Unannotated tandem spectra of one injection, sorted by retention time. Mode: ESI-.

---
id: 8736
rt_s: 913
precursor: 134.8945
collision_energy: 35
mz_array: [59.013,66.890,99.925,110.848,134.894]
intensity_array: [52,18,49,20,100]

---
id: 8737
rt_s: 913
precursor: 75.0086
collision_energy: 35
mz_array: [52.565,52.931,55.661,55.799,73.110,75.008]
intensity_array: [21,28,22,25,24,100]

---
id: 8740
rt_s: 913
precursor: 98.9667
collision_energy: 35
mz_array: [50.363,52.450,59.013,60.993,73.927,74.300]
intensity_array: [29,28,35,100,23,24]

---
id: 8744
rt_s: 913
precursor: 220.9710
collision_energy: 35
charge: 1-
mz_array: [59.013,60.001,105.863,125.968,134.054,148.052,166.983,173.926]
intensity_array: [100,41,61,51,43,44,99,52]

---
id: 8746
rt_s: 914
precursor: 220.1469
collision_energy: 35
mz_array: [59.013,95.919,155.863,205.123,220.146]
intensity_array: [21,17,14,33,100]

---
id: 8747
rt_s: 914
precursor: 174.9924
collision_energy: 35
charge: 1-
mz_array: [54.941,59.014,143.976,149.997,150.003,160.054]
intensity_array: [18,100,17,25,26,18]

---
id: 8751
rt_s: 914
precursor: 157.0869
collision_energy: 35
mz_array: [59.014]
intensity_array: [100]

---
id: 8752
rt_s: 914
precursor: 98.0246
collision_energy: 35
mz_array: [53.717,57.948,72.712,73.840,74.233,84.837,90.303]
intensity_array: [100,74,80,74,72,84,76]

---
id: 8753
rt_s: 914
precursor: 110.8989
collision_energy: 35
mz_array: [53.092,55.180,55.527,56.776,59.781,66.035,70.796,72.480,83.644,85.938,93.369]
intensity_array: [82,73,78,79,77,88,86,82,82,85,100]

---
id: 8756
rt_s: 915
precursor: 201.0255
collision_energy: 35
mz_array: [57.062,57.995,59.013,63.066,78.017,93.857,138.946]
intensity_array: [19,20,100,18,18,17,19]

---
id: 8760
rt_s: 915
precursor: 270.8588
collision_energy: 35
mz_array: [57.015,59.013,155.890,174.224]
intensity_array: [59,100,57,56]

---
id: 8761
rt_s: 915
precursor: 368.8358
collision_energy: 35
mz_array: [59.013,62.076,81.894,104.961,132.946,134.858,170.222,206.810,357.039]
intensity_array: [59,61,47,52,100,58,53,53,55]

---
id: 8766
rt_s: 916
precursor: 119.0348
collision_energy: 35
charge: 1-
mz_array: [59.014]
intensity_array: [100]

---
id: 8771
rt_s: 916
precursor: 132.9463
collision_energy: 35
mz_array: [54.849,55.318,59.014,59.051,74.805,75.607,95.528,99.187]
intensity_array: [19,21,100,19,18,18,21,22]

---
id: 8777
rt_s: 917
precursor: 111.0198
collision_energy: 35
mz_array: [52.048,64.192,85.863,111.019]
intensity_array: [50,55,50,100]

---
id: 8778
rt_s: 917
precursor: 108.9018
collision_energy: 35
mz_array: [58.036,67.030,70.434,74.519,83.473]
intensity_array: [74,100,88,79,78]

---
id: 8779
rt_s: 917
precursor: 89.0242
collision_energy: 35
mz_array: [58.878,59.014,59.685,60.746,65.209,68.656,89.024]
intensity_array: [45,67,54,52,49,51,100]

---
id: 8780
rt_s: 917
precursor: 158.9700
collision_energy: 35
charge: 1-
mz_array: [59.014,60.017,61.018]
intensity_array: [100,4,5]

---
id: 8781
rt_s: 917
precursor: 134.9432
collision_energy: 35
mz_array: [59.013,60.040,99.925,104.018,120.883]
intensity_array: [98,36,100,41,33]

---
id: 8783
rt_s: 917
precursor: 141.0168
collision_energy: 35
mz_array: [59.014,78.918]
intensity_array: [100,2]

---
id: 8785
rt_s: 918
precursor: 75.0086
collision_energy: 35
mz_array: [53.284,63.104,75.008]
intensity_array: [37,37,100]

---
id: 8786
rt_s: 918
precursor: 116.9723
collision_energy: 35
mz_array: [59.014,73.029,75.008,99.925]
intensity_array: [100,23,35,51]

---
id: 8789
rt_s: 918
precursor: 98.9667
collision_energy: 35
mz_array: [55.290,55.499,59.013,60.993,64.620,72.713,88.756,94.301]
intensity_array: [19,19,29,100,18,23,20,18]

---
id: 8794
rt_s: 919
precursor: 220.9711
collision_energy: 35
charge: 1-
mz_array: [56.021,59.013,59.022,71.977,118.982,153.010,161.108,166.983,192.182]
intensity_array: [36,100,34,36,39,34,40,64,43]

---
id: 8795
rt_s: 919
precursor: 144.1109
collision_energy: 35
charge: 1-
mz_array: [61.988,69.057,79.065,88.919,96.116,132.866]
intensity_array: [100,44,45,54,59,55]

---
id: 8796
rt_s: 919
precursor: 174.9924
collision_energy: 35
mz_array: [59.014,78.886,102.079,130.139]
intensity_array: [100,19,20,19]

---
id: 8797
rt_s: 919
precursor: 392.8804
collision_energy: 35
mz_array: [59.013,69.892,77.979,142.094,145.112,156.990,203.089,270.116,284.353]
intensity_array: [100,20,17,20,17,25,20,22,24]

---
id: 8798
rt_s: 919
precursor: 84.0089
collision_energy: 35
mz_array: [56.898,60.203]
intensity_array: [97,100]

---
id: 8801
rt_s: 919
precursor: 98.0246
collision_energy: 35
mz_array: [52.007,65.123,65.860,86.657]
intensity_array: [79,100,72,70]

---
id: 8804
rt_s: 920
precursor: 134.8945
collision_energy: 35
mz_array: [59.013,88.865,99.925,106.120,107.036,125.122,134.894]
intensity_array: [50,19,39,21,34,23,100]

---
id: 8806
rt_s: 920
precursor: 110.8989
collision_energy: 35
mz_array: [53.286,53.485,55.971,63.756,70.660,74.271,74.814,85.258,89.542,96.861,101.170]
intensity_array: [80,85,79,92,100,85,94,97,87,85,99]

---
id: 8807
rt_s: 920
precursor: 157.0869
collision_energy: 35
mz_array: [59.014]
intensity_array: [100]

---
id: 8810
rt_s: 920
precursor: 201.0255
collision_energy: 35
mz_array: [53.089,59.013,81.099,96.224,101.121,150.782,157.474,173.555,176.266]
intensity_array: [18,100,20,18,16,19,18,39,18]

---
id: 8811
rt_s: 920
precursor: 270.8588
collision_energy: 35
mz_array: [56.999,92.865,102.983,143.139,149.066,216.276,218.112]
intensity_array: [90,86,88,83,100,86,94]

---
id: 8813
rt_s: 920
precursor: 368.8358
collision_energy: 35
mz_array: [94.071,116.972,159.041,197.225,246.206,273.909,275.032,298.752]
intensity_array: [93,100,86,98,90,100,98,91]

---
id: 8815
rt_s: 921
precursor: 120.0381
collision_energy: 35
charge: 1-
mz_array: [59.014,60.017]
intensity_array: [100,14]

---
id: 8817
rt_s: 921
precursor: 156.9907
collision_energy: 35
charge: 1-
mz_array: [59.014]
intensity_array: [100]

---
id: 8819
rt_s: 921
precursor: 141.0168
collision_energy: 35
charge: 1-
mz_array: [59.014]
intensity_array: [100]

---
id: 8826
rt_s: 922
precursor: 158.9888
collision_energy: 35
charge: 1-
mz_array: [59.014,60.017,60.993,61.018,113.140,117.137,146.830,155.081]
intensity_array: [100,2,2,5,2,2,2,2]

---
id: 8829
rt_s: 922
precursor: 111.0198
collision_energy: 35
mz_array: [51.517,55.169,58.322,64.931,73.495,90.956,101.633,106.968]
intensity_array: [81,80,84,85,100,77,78,91]

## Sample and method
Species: Vibrio cholerae
MS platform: Thermo Fusion Orbitrap
Material: bacterial cells
Genotype: wild type
Strain: N16961 background
Method: hilic neg
Sample: sample source: Bacterial origin
Dataset: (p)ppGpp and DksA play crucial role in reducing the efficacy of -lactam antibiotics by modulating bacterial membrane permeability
